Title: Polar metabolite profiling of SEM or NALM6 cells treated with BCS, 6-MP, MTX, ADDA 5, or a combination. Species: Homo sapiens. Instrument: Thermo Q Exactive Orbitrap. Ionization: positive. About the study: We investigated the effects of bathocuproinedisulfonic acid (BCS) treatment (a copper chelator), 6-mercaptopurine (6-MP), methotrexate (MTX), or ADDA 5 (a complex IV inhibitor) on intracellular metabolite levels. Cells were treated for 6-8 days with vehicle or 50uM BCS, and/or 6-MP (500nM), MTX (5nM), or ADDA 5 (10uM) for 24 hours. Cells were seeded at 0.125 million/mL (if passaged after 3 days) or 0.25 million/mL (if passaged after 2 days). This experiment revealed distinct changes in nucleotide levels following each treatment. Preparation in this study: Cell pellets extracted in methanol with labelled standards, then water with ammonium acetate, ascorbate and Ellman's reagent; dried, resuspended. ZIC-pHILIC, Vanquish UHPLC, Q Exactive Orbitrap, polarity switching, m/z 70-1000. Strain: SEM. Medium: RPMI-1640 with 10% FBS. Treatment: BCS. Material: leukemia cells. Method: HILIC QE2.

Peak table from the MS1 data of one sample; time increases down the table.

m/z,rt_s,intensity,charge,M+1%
155.010,440,4.2e5,-,-
434.128,440,3.6e5,-,-
233.065,440,2.4e5,-,-
455.090,440,2.3e5,-,-
165.066,440,2.3e5,-,-
403.080,440,2.3e5,-,-
116.103,440,2.2e5,-,-
151.050,440,2.0e5,-,-
116.063,440,2.0e5,-,-
290.106,440,1.9e5,-,-
125.035,440,1.9e5,-,-
345.128,440,1.8e5,-,-
128.071,440,1.7e5,-,-
231.061,440,1.7e5,-,-
158.027,440,1.7e5,-,-
542.107,440,1.6e5,-,-
330.081,440,1.5e5,-,-
393.037,440,1.4e5,-,-
443.075,440,1.3e5,-,-
348.994,440,1.2e5,-,-
171.040,440,1.1e5,-,-
379.005,440,1.0e5,-,-
272.076,441,8.7e5,-,-
155.045,441,7.3e5,-,-
259.092,441,7.2e5,-,-
211.071,441,4.1e5,-,-
274.080,441,2.9e5,-,-
302.098,441,1.6e5,-,-
369.092,441,1.5e5,-,-
347.097,441,1.4e5,-,-
270.059,441,1.4e5,-,-
224.055,441,1.3e5,-,-
360.092,441,1.2e5,-,-
384.152,443,9.9e5,1,14
262.111,443,1.6e5,-,-
324.039,443,1.5e5,-,-
194.102,443,1.5e5,-,-
200.184,443,1.4e5,-,-
160.024,443,1.4e5,-,-
319.065,444,1.0e6,1,16
